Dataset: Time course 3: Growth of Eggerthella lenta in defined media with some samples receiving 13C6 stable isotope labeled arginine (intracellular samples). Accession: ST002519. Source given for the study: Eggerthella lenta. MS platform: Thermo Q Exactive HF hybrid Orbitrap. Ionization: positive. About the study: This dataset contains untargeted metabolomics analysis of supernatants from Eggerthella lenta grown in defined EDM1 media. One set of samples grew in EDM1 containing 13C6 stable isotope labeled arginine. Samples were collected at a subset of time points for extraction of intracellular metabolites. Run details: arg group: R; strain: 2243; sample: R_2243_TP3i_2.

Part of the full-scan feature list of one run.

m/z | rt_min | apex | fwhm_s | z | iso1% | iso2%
194.1180 | 7.55 | 3.0e5 | 43 | - | - | -
111.0918 | 7.55 | 1.6e5 | 9 | - | - | -
88.0758 | 7.55 | 1.5e5 | 4 | - | - | -
84.0809 | 7.55 | 1.3e5 | 6 | - | - | -
214.0505 | 7.55 | 7.3e4 | 8 | - | - | -
186.9813 | 7.55 | 5.1e4 | 14 | - | - | -
209.9459 | 7.55 | 4.8e4 | 15 | - | - | -
304.8935 | 7.55 | 4.6e4 | 17 | - | - | -
263.8999 | 7.55 | 3.7e4 | 14 | - | - | -
231.1109 | 7.56 | 7.4e4 | 5 | - | - | -
115.0870 | 7.58 | 3.7e5 | 5 | - | - | -
64.0160 | 7.59 | 1.4e5 | 14 | - | - | -
214.1293 | 7.59 | 4.6e4 | 7 | - | - | -
90.9767 | 7.60 | 2.7e5 | 3 | - | - | -
107.9669 | 7.60 | 4.1e4 | 17 | - | - | -
196.1799 | 7.62 | 9.0e4 | 5 | - | - | -
214.0604 | 7.62 | 6.5e4 | 5 | - | - | -
430.0077 | 7.62 | 5.4e4 | 3 | - | - | -
126.0552 | 7.62 | 5.0e4 | 12 | - | - | -
182.0815 | 7.63 | 4.8e5 | 7 | - | - | -
226.0455 | 7.63 | 2.2e5 | 5 | - | - | -
154.0953 | 7.63 | 1.7e5 | 3 | - | - | -
98.0602 | 7.63 | 1.1e5 | 10 | - | - | -
231.0911 | 7.63 | 9.0e4 | 8 | - | - | -
117.0775 | 7.63 | 7.5e4 | 8 | - | - | -
165.0550 | 7.63 | 6.1e4 | 7 | - | - | -
87.0442 | 7.64 | 4.2e4 | 10 | - | - | -
64.0160 | 7.65 | 3.7e5 | 4 | - | - | -
294.0330 | 7.65 | 4.9e4 | 4 | - | - | -
197.1683 | 7.65 | 4.9e4 | 17 | - | - | -
430.9144 | 7.66 | 3.3e5 | 5 | - | - | -
566.8897 | 7.66 | 1.2e5 | 4 | - | - | -
362.0203 | 7.66 | 7.4e4 | 6 | - | - | -
183.0845 | 7.66 | 5.8e4 | 7 | - | - | -
217.0979 | 7.66 | 5.4e4 | 3 | - | - | -
160.0312 | 7.66 | 4.8e4 | 7 | - | - | -
212.0528 | 7.66 | 4.4e4 | 5 | - | - | -
567.9598 | 7.66 | 4.0e4 | 5 | - | - | -
277.0983 | 7.66 | 3.9e4 | 5 | - | - | -
158.9643 | 7.68 | 5.4e5 | 6 | - | - | -
362.9267 | 7.68 | 4.0e5 | 5 | - | - | -
294.9393 | 7.68 | 2.5e5 | 5 | - | - | -
498.9020 | 7.68 | 1.8e5 | 4 | - | - | -
218.1518 | 7.68 | 1.5e5 | 6 | - | - | -
234.0348 | 7.68 | 1.1e5 | 9 | - | - | -
501.9879 | 7.68 | 8.6e4 | 5 | - | - | -
366.0128 | 7.68 | 6.4e4 | 6 | - | - | -
634.8766 | 7.68 | 6.2e4 | 4 | - | - | -
569.9753 | 7.68 | 5.5e4 | 4 | - | - | -
256.0173 | 7.68 | 5.2e4 | 8 | - | - | -
324.0046 | 7.68 | 4.5e4 | 8 | - | - | -
206.1022 | 7.68 | 4.4e4 | 3 | - | - | -
702.8644 | 7.68 | 4.3e4 | 4 | - | - | -
228.0223 | 7.69 | 6.0e5 | 6 | 1 | 8 | -
64.0160 | 7.69 | 4.1e5 | 3 | - | - | -
240.0957 | 7.69 | 2.7e5 | 6 | - | - | -
162.1126 | 7.69 | 2.2e5 | 7 | - | - | -
189.0872 | 7.69 | 2.1e5 | 7 | - | - | -
218.1138 | 7.69 | 2.0e5 | 8 | - | - | -
211.0695 | 7.69 | 1.8e5 | 6 | - | - | -
201.0875 | 7.69 | 1.6e5 | 7 | - | - | -
230.0377 | 7.69 | 8.7e4 | 5 | - | - | -
115.7204 | 7.69 | 8.5e4 | 7 | - | - | -
434.0003 | 7.69 | 8.0e4 | 5 | - | - | -
262.0775 | 7.69 | 5.9e4 | 5 | - | - | -
140.0684 | 7.69 | 4.9e4 | 9 | - | - | -
220.1677 | 7.69 | 4.8e4 | 6 | - | - | -
197.1664 | 7.69 | 4.8e4 | 10 | - | - | -
230.0855 | 7.69 | 3.9e4 | 8 | - | - | -
120.1036 | 7.70 | 4.0e5 | 40 | - | - | -
136.0759 | 7.70 | 1.7e5 | 21 | - | - | -
84.0809 | 7.70 | 1.3e5 | 21 | - | - | -
105.0700 | 7.70 | 1.2e5 | 26 | - | - | -
363.9972 | 7.70 | 1.2e5 | 6 | - | - | -
431.9845 | 7.70 | 1.0e5 | 7 | - | - | -
116.4229 | 7.70 | 8.9e4 | 9 | - | - | -
180.0747 | 7.70 | 7.7e4 | 6 | - | - | -
115.7191 | 7.70 | 7.5e4 | 8 | - | - | -
146.1177 | 7.70 | 7.3e4 | 7 | - | - | -
499.9726 | 7.70 | 6.5e4 | 6 | - | - | -
331.1691 | 7.70 | 5.6e4 | 7 | - | - | -
232.1139 | 7.70 | 4.5e4 | 5 | - | - | -
143.0817 | 7.71 | 5.9e5 | 10 | 1 | 10 | -
117.0679 | 7.71 | 4.6e5 | 6 | - | - | -
214.1090 | 7.71 | 2.7e5 | 24 | - | - | -
296.0097 | 7.71 | 2.6e5 | 6 | - | - | -
298.0254 | 7.71 | 1.8e5 | 6 | - | - | -
181.1391 | 7.71 | 9.6e4 | 9 | - | - | -
329.1534 | 7.71 | 9.5e4 | 6 | - | - | -
165.0637 | 7.71 | 9.2e4 | 10 | - | - | -
214.0570 | 7.71 | 6.6e4 | 8 | - | - | -
119.0834 | 7.71 | 5.7e4 | 5 | - | - | -
433.0553 | 7.71 | 4.8e4 | 3 | - | - | -
185.1148 | 7.71 | 4.7e4 | 6 | - | - | -
435.0710 | 7.71 | 4.3e4 | 4 | - | - | -
159.0766 | 7.71 | 3.9e4 | 6 | - | - | -
214.1483 | 7.72 | 2.5e5 | 10 | - | - | -
60.0446 | 7.72 | 2.0e5 | 26 | - | - | -
138.0527 | 7.72 | 9.8e4 | 4 | - | - | -
365.0677 | 7.72 | 7.1e4 | 3 | - | - | -
367.0830 | 7.72 | 6.5e4 | 2 | - | - | -
311.2334 | 7.72 | 5.8e4 | 5 | - | - | -
112.0757 | 7.72 | 4.5e4 | 12 | - | - | -
214.0536 | 7.72 | 4.4e4 | 7 | - | - | -
77.0389 | 7.73 | 5.9e5 | 10 | 1 | 9 | -
184.1813 | 7.73 | 5.6e4 | 9 | - | - | -
214.0334 | 7.74 | 2.8e5 | 8 | - | - | -
215.1036 | 7.74 | 9.8e4 | 10 | - | - | -
72.0830 | 7.74 | 4.9e4 | 5 | - | - | -
372.8820 | 7.74 | 4.5e4 | 6 | - | - | -
118.1227 | 7.74 | 4.0e4 | 3 | - | - | -
214.1121 | 7.75 | 2.7e5 | 6 | - | - | -
214.1448 | 7.75 | 2.6e5 | 5 | - | - | -
214.0297 | 7.75 | 2.2e5 | 5 | - | - | -
214.0637 | 7.75 | 1.9e5 | 6 | - | - | -
100.1122 | 7.75 | 1.7e5 | 29 | - | - | -
117.1023 | 7.75 | 9.9e4 | 53 | - | - | -
216.9231 | 7.75 | 5.9e4 | 4 | - | - | -
183.1499 | 7.75 | 4.1e4 | 34 | - | - | -
196.1876 | 7.75 | 4.1e4 | 12 | - | - | -
209.0923 | 7.75 | 3.9e4 | 17 | - | - | -
88.0758 | 7.76 | 1.9e5 | 11 | - | - | -
164.9302 | 7.76 | 7.3e4 | 4 | - | - | -
250.1778 | 7.76 | 7.0e4 | 8 | - | - | -
243.9426 | 7.76 | 6.8e4 | 7 | - | - | -
118.0691 | 7.76 | 4.6e4 | 6 | - | - | -
111.0554 | 7.76 | 3.9e4 | 20 | - | - | -
196.1796 | 7.77 | 1.5e5 | 10 | - | - | -
304.8946 | 7.77 | 1.0e5 | 6 | - | - | -
107.9669 | 7.77 | 8.1e4 | 4 | - | - | -
229.1554 | 7.77 | 7.4e4 | 6 | - | - | -
197.1679 | 7.77 | 6.5e4 | 8 | - | - | -
198.1961 | 7.77 | 5.9e4 | 5 | - | - | -
195.1218 | 7.77 | 5.9e4 | 27 | - | - | -
184.8895 | 7.77 | 4.5e4 | 10 | - | - | -
117.0744 | 7.78 | 4.3e5 | 3 | - | - | -
214.1054 | 7.78 | 3.9e5 | 15 | - | - | -
157.0837 | 7.79 | 6.0e4 | 6 | - | - | -
208.1820 | 7.79 | 4.0e4 | 3 | - | - | -
139.0980 | 7.80 | 7.1e4 | 8 | - | - | -
119.0856 | 7.80 | 6.3e4 | 16 | - | - | -
159.0267 | 7.80 | 5.8e4 | 30 | - | - | -
584.3576 | 7.80 | 4.0e4 | 4 | - | - | -
102.1279 | 7.81 | 4.4e5 | 15 | - | - | -
73.0762 | 7.81 | 1.1e5 | 25 | - | - | -
200.0745 | 7.81 | 4.2e4 | 30 | - | - | -
139.0504 | 7.81 | 4.1e4 | 5 | - | - | -
182.1654 | 7.81 | 4.0e4 | 17 | - | - | -
214.1480 | 7.82 | 2.8e5 | 5 | - | - | -
494.8125 | 7.82 | 2.0e5 | 3 | - | - | -
88.0758 | 7.82 | 1.9e5 | 5 | - | - | -
196.1591 | 7.82 | 1.7e5 | 17 | - | - | -
214.9721 | 7.82 | 1.7e5 | 8 | - | - | -
213.2127 | 7.82 | 1.6e5 | 10 | - | - | -
470.8123 | 7.82 | 1.2e5 | 3 | - | - | -
139.9880 | 7.82 | 6.8e4 | 6 | - | - | -
130.1592 | 7.82 | 6.7e4 | 105 | - | - | -
237.0748 | 7.82 | 4.6e4 | 3 | - | - | -
213.9739 | 7.82 | 4.5e4 | 15 | - | - | -
492.8176 | 7.82 | 4.2e4 | 3 | - | - | -
196.1497 | 7.82 | 4.0e4 | 3 | - | - | -
145.9547 | 7.82 | 3.8e4 | 20 | - | - | -
104.0707 | 7.84 | 2.6e5 | 5 | - | - | -
142.0864 | 7.84 | 2.2e5 | 111 | - | - | -
196.1800 | 7.84 | 1.6e5 | 17 | - | - | -
214.9780 | 7.85 | 7.9e4 | 5 | - | - | -
213.2073 | 7.85 | 7.3e4 | 12 | - | - | -
95.0493 | 7.86 | 2.4e5 | 23 | - | - | -
196.1546 | 7.86 | 7.7e4 | 11 | - | - | -
148.0969 | 7.87 | 4.6e5 | 5 | 1 | 6 | -
92.0370 | 7.87 | 2.5e5 | 21 | - | - | -
214.1448 | 7.87 | 2.4e5 | 7 | - | - | -
127.0504 | 7.87 | 4.4e4 | 5 | - | - | -
102.1278 | 7.88 | 4.6e5 | 3 | - | - | -
70.0653 | 7.88 | 4.0e5 | 7 | - | - | -
198.1770 | 7.88 | 2.3e5 | 19 | - | - | -
88.0758 | 7.88 | 2.1e5 | 4 | - | - | -
162.9072 | 7.88 | 1.2e5 | 17 | - | - | -
214.0607 | 7.88 | 9.7e4 | 5 | - | - | -
177.0871 | 7.88 | 6.3e4 | 21 | - | - | -
196.1176 | 7.88 | 5.2e4 | 10 | - | - | -
182.1905 | 7.88 | 4.6e4 | 27 | - | - | -
90.0551 | 7.89 | 4.0e5 | 19 | - | - | -
139.1232 | 7.89 | 3.2e5 | 18 | 1 | 10 | -
111.0918 | 7.89 | 2.1e5 | 30 | - | - | -
171.1856 | 7.89 | 1.1e5 | 4 | - | - | -
214.0503 | 7.89 | 6.5e4 | 5 | - | - | -
98.0965 | 7.89 | 5.5e4 | 37 | - | - | -
187.1078 | 7.89 | 3.9e4 | 4 | - | - | -
60.0446 | 7.90 | 2.7e5 | 14 | - | - | -
119.0856 | 7.90 | 5.5e4 | 6 | - | - | -
78.0422 | 7.90 | 5.1e4 | 6 | - | - | -
195.1229 | 7.90 | 4.3e4 | 10 | - | - | -
231.0910 | 7.90 | 4.3e4 | 6 | - | - | -
214.1503 | 7.91 | 2.0e5 | 5 | - | - | -
198.1814 | 7.91 | 1.1e5 | 4 | - | - | -
102.1279 | 7.92 | 4.5e5 | 21 | - | - | -
189.1349 | 7.92 | 2.6e5 | 8 | - | - | -
197.1683 | 7.92 | 9.3e4 | 17 | - | - | -
139.0503 | 7.92 | 5.4e4 | 8 | - | - | -
90.9768 | 7.93 | 1.0e5 | 11 | - | - | -
142.9482 | 7.93 | 8.6e4 | 34 | - | - | -
158.0348 | 7.93 | 4.3e4 | 8 | - | - | -
200.1641 | 7.93 | 4.1e4 | 40 | - | - | -
95.0492 | 7.95 | 2.0e5 | 3 | 1 | 8 | -
239.1063 | 7.95 | 4.2e4 | 3 | - | - | -
88.0758 | 7.98 | 1.9e5 | 4 | - | - | -
214.2037 | 7.99 | 4.1e4 | 13 | - | - | -
199.9755 | 7.99 | 4.1e4 | 17 | - | - | -
214.1090 | 8.00 | 2.8e5 | 12 | - | - | -
134.0603 | 8.00 | 1.0e5 | 8 | - | - | -
214.1386 | 8.00 | 7.2e4 | 11 | - | - | -
138.9956 | 8.00 | 4.1e4 | 20 | - | - | -
119.0693 | 8.01 | 2.6e5 | 4 | - | - | -
61.0399 | 8.01 | 1.1e5 | 20 | - | - | -
214.1260 | 8.01 | 7.7e4 | 5 | - | - | -
195.1228 | 8.01 | 4.8e4 | 13 | - | - | -
189.1236 | 8.02 | 8.6e4 | 2 | - | - | -
136.0217 | 8.02 | 5.3e4 | 67 | - | - | -
214.9774 | 8.03 | 6.5e4 | 6 | - | - | -
211.9625 | 8.03 | 5.8e4 | 2 | - | - | -
217.1295 | 8.04 | 5.1e5 | 2 | - | - | -
198.1770 | 8.04 | 2.4e5 | 10 | - | - | -
213.2075 | 8.04 | 6.6e4 | 8 | - | - | -
134.0190 | 8.05 | 4.9e4 | 4 | - | - | -
218.0913 | 8.05 | 4.7e4 | 32 | - | - | -
213.9744 | 8.05 | 4.6e4 | 18 | - | - | -
214.0342 | 8.06 | 3.2e5 | 7 | 1 | 12 | -
214.0519 | 8.06 | 6.4e4 | 12 | - | - | -
216.0810 | 8.07 | 1.1e5 | 16 | 1 | 21 | -
139.0503 | 8.07 | 4.7e4 | 10 | - | - | -
147.0767 | 8.07 | 4.0e4 | 4 | - | - | -
196.1801 | 8.08 | 1.5e5 | 4 | - | - | -
121.0844 | 8.08 | 4.0e4 | 10 | - | - | -
196.1903 | 8.08 | 3.9e4 | 5 | - | - | -
95.0493 | 8.09 | 2.4e5 | 9 | - | - | -
214.0605 | 8.09 | 1.3e5 | 8 | - | - | -
90.0551 | 8.10 | 4.3e5 | 8 | - | - | -
214.1122 | 8.10 | 2.1e5 | 6 | - | - | -
214.1227 | 8.10 | 9.6e4 | 6 | - | - | -
196.1562 | 8.10 | 8.1e4 | 6 | - | - | -
214.0473 | 8.10 | 6.7e4 | 21 | - | - | -
118.0689 | 8.10 | 5.0e4 | 4 | - | - | -
60.0447 | 8.11 | 3.2e5 | 4 | 1 | 7 | -
215.0771 | 8.11 | 4.3e4 | 7 | - | - | -
118.0885 | 8.11 | 3.9e4 | 16 | - | - | -
196.1523 | 8.12 | 5.8e4 | 6 | - | - | -
214.0673 | 8.13 | 2.7e5 | 5 | - | - | -
196.1616 | 8.13 | 2.6e5 | 21 | 1 | 9 | -
88.0758 | 8.13 | 1.9e5 | 6 | - | - | -
92.0370 | 8.13 | 1.7e5 | 14 | - | - | -
196.1806 | 8.13 | 1.5e5 | 4 | - | - | -
158.0235 | 8.13 | 1.2e5 | 8 | - | - | -
197.1683 | 8.13 | 1.2e5 | 29 | - | - | -
214.1522 | 8.13 | 1.1e5 | 4 | - | - | -
213.2073 | 8.13 | 8.8e4 | 3 | - | - | -
209.9460 | 8.13 | 4.7e4 | 18 | - | - | -
142.0978 | 8.13 | 4.5e4 | 20 | - | - | -
228.2321 | 8.13 | 4.0e4 | 16 | - | - | -
159.0267 | 8.15 | 4.6e4 | 9 | - | - | -
164.0297 | 8.18 | 3.8e5 | 7 | - | - | -
214.1477 | 8.18 | 3.3e5 | 18 | 1 | 14 | -
129.0661 | 8.18 | 2.7e5 | 4 | - | - | -
88.0758 | 8.18 | 1.8e5 | 7 | - | - | -
129.1024 | 8.18 | 1.5e5 | 7 | - | - | -
288.1021 | 8.18 | 9.2e4 | 2 | - | - | -
231.1303 | 8.18 | 6.0e4 | 8 | - | - | -
139.0503 | 8.18 | 5.7e4 | 8 | - | - | -
200.0744 | 8.18 | 5.2e4 | 14 | - | - | -
239.1497 | 8.18 | 3.9e4 | 9 | - | - | -
241.1007 | 8.19 | 4.6e5 | 9 | 1 | 15 | -
122.0814 | 8.19 | 2.5e5 | 7 | - | - | -
196.1806 | 8.19 | 1.7e5 | 7 | - | - | -
98.0714 | 8.19 | 1.3e5 | 54 | - | - | -
189.1238 | 8.19 | 1.2e5 | 3 | - | - | -
175.1080 | 8.19 | 4.7e5 | 3 | - | - | -
304.0361 | 8.19 | 4.4e5 | 3 | - | - | -
70.0653 | 8.19 | 3.0e5 | 19 | - | - | -
214.0673 | 8.19 | 1.6e5 | 5 | - | - | -
216.0809 | 8.19 | 1.2e5 | 23 | 1 | 22 | -
217.1189 | 8.19 | 9.5e4 | 2 | - | - | -
433.0758 | 8.19 | 8.5e4 | 3 | - | - | -
146.0273 | 8.19 | 8.1e4 | 5 | - | - | -
163.0537 | 8.19 | 7.9e4 | 4 | - | - | -
228.1052 | 8.19 | 7.4e4 | 107 | - | - | -
263.9550 | 8.19 | 3.8e4 | 8 | - | - | -
84.0445 | 8.20 | 2.2e5 | 4 | - | - | -
434.0840 | 8.20 | 1.8e5 | 4 | - | - | -
411.0938 | 8.20 | 1.6e5 | 3 | - | - | -
412.1020 | 8.20 | 1.5e5 | 4 | - | - | -
112.0871 | 8.20 | 1.4e5 | 4 | - | - | -
228.1968 | 8.20 | 1.4e5 | 56 | - | - | -
121.0627 | 8.20 | 1.3e5 | 4 | - | - | -
204.9910 | 8.20 | 1.1e5 | 4 | - | - | -
414.1025 | 8.20 | 9.2e4 | 4 | - | - | -
436.0842 | 8.20 | 7.4e4 | 3 | - | - | -
220.1704 | 8.20 | 6.1e4 | 46 | - | - | -
333.1488 | 8.20 | 5.5e4 | 2 | - | - | -
585.0797 | 8.20 | 4.8e4 | 3 | - | - | -
172.1336 | 8.20 | 4.3e4 | 33 | - | - | -
416.0980 | 8.20 | 3.9e4 | 2 | - | - | -
181.1391 | 8.21 | 2.3e5 | 6 | - | - | -
173.0923 | 8.21 | 2.1e5 | 3 | - | - | -
293.0436 | 8.21 | 1.8e5 | 4 | - | - | -
249.0173 | 8.21 | 1.4e5 | 4 | - | - | -
315.0254 | 8.21 | 1.2e5 | 6 | - | - | -
199.0696 | 8.21 | 7.8e4 | 4 | - | - | -
198.1961 | 8.21 | 6.1e4 | 4 | - | - | -
305.0702 | 8.21 | 6.1e4 | 4 | - | - | -
95.0604 | 8.21 | 4.4e4 | 9 | - | - | -
196.1871 | 8.21 | 3.8e4 | 2 | - | - | -
293.9442 | 8.21 | 3.8e4 | 5 | - | - | -
214.0603 | 8.22 | 1.3e5 | 6 | - | - | -
233.1068 | 8.25 | 3.9e5 | 9 | - | - | -
219.9911 | 8.25 | 1.3e5 | 7 | - | - | -
159.1211 | 8.25 | 5.9e4 | 61 | - | - | -
214.1158 | 8.26 | 1.4e5 | 12 | - | - | -
241.9723 | 8.26 | 8.5e4 | 3 | - | - | -
214.0566 | 8.27 | 9.1e4 | 11 | - | - | -
214.1190 | 8.27 | 8.9e4 | 9 | - | - | -
161.0923 | 8.28 | 2.7e5 | 4 | - | - | -
214.1226 | 8.28 | 7.8e4 | 15 | - | - | -
213.2076 | 8.29 | 7.5e4 | 8 | - | - | -
214.9775 | 8.29 | 6.9e4 | 17 | - | - | -
140.1435 | 8.29 | 5.6e4 | 4 | - | - | -
75.0999 | 8.30 | 2.2e5 | 5 | - | - | -
107.9669 | 8.30 | 5.1e4 | 11 | - | - | -
214.0704 | 8.31 | 3.8e5 | 5 | 1 | 8 | -
196.1525 | 8.31 | 7.1e4 | 19 | - | - | -
196.1190 | 8.31 | 6.7e4 | 51 | - | - | -
199.9754 | 8.31 | 3.9e4 | 12 | - | - | -
87.0918 | 8.32 | 4.4e5 | 6 | - | - | -
90.0551 | 8.32 | 4.2e5 | 12 | - | - | -
60.0446 | 8.32 | 3.7e5 | 9 | - | - | -
76.0394 | 8.32 | 3.4e5 | 2 | - | - | -
102.1279 | 8.32 | 3.0e5 | 15 | - | - | -
217.1294 | 8.32 | 2.8e5 | 3 | - | - | -
198.1770 | 8.32 | 2.6e5 | 19 | - | - | -
70.0653 | 8.32 | 2.4e5 | 11 | - | - | -
95.0493 | 8.32 | 2.4e5 | 11 | - | - | -
214.1503 | 8.32 | 2.0e5 | 9 | - | - | -
136.0620 | 8.32 | 1.8e5 | 110 | - | - | -
105.0449 | 8.32 | 1.8e5 | 48 | - | - | -
100.1122 | 8.32 | 1.7e5 | 13 | - | - | -
245.1616 | 8.32 | 1.1e5 | 3 | - | - | -
120.0033 | 8.32 | 7.3e4 | 4 | - | - | -
180.9897 | 8.32 | 4.2e4 | 19 | - | - | -
209.0923 | 8.32 | 3.8e4 | 5 | - | - | -
214.1452 | 8.33 | 3.0e5 | 8 | - | - | -
157.0974 | 8.33 | 1.1e5 | 4 | - | - | -
197.9468 | 8.33 | 7.8e4 | 5 | - | - | -
167.1544 | 8.33 | 6.4e4 | 26 | - | - | -
119.0857 | 8.33 | 5.9e4 | 23 | - | - | -
95.0492 | 8.35 | 2.5e5 | 6 | - | - | -
198.1814 | 8.35 | 1.3e5 | 9 | - | - | -
247.1290 | 8.35 | 9.1e4 | 3 | - | - | -
186.9812 | 8.35 | 8.3e4 | 31 | - | - | -
196.1836 | 8.35 | 8.2e4 | 27 | - | - | -
138.9955 | 8.35 | 5.0e4 | 9 | - | - | -
88.0758 | 8.36 | 1.7e5 | 6 | - | - | -
196.1806 | 8.36 | 1.5e5 | 7 | - | - | -
215.1050 | 8.36 | 8.7e4 | 5 | - | - | -
140.9618 | 8.36 | 4.7e4 | 8 | - | - | -
150.1279 | 8.36 | 3.8e4 | 33 | - | - | -
494.8127 | 8.37 | 1.3e5 | 6 | - | - | -
371.3163 | 8.37 | 5.8e4 | 29 | - | - | -
208.1810 | 8.37 | 4.9e4 | 22 | - | - | -
119.0856 | 8.41 | 6.0e4 | 4 | - | - | -
214.2075 | 8.41 | 4.0e4 | 11 | - | - | -
214.0501 | 8.42 | 6.2e4 | 4 | - | - | -
90.9767 | 8.42 | 5.6e4 | 13 | - | - | -
363.0783 | 8.42 | 5.0e4 | 2 | - | - | -
195.1227 | 8.42 | 3.9e4 | 5 | - | - | -
341.0960 | 8.43 | 2.6e5 | 3 | - | - | -
88.0758 | 8.43 | 1.8e5 | 4 | - | - | -
196.1799 | 8.43 | 1.5e5 | 6 | - | - | -
100.1122 | 8.44 | 1.5e5 | 8 | - | - | -
223.9881 | 8.44 | 9.5e4 | 46 | - | - | -
118.0691 | 8.45 | 5.4e4 | 20 | - | - | -
119.0855 | 8.45 | 4.3e4 | 3 | - | - | -
214.1466 | 8.46 | 3.1e5 | 10 | 1 | 13 | -
196.2203 | 8.46 | 6.7e4 | 64 | - | - | -
228.2323 | 8.46 | 4.4e4 | 28 | - | - | -
218.2121 | 8.46 | 3.8e4 | 22 | - | - | -
90.0551 | 8.47 | 4.5e5 | 6 | - | - | -
70.0653 | 8.47 | 1.9e5 | 3 | - | - | -
159.9694 | 8.47 | 1.3e5 | 30 | - | - | -
343.2124 | 8.47 | 3.9e4 | 46 | - | - | -
304.8940 | 8.47 | 3.7e4 | 8 | - | - | -
196.1525 | 8.48 | 8.1e4 | 5 | - | - | -
88.0951 | 8.48 | 4.0e4 | 20 | - | - | -
214.0704 | 8.49 | 4.3e5 | 14 | 1 | 10 | -
214.1124 | 8.49 | 2.2e5 | 11 | - | - | -
219.0482 | 8.49 | 5.4e4 | 51 | - | - | -
208.1819 | 8.49 | 4.1e4 | 4 | - | - | -
166.0535 | 8.50 | 6.1e5 | 4 | - | - | -
60.0446 | 8.50 | 3.8e5 | 9 | - | - | -
70.0653 | 8.50 | 2.1e5 | 3 | - | - | -
88.0758 | 8.50 | 2.0e5 | 11 | - | - | -
121.0649 | 8.50 | 5.9e4 | 16 | - | - | -
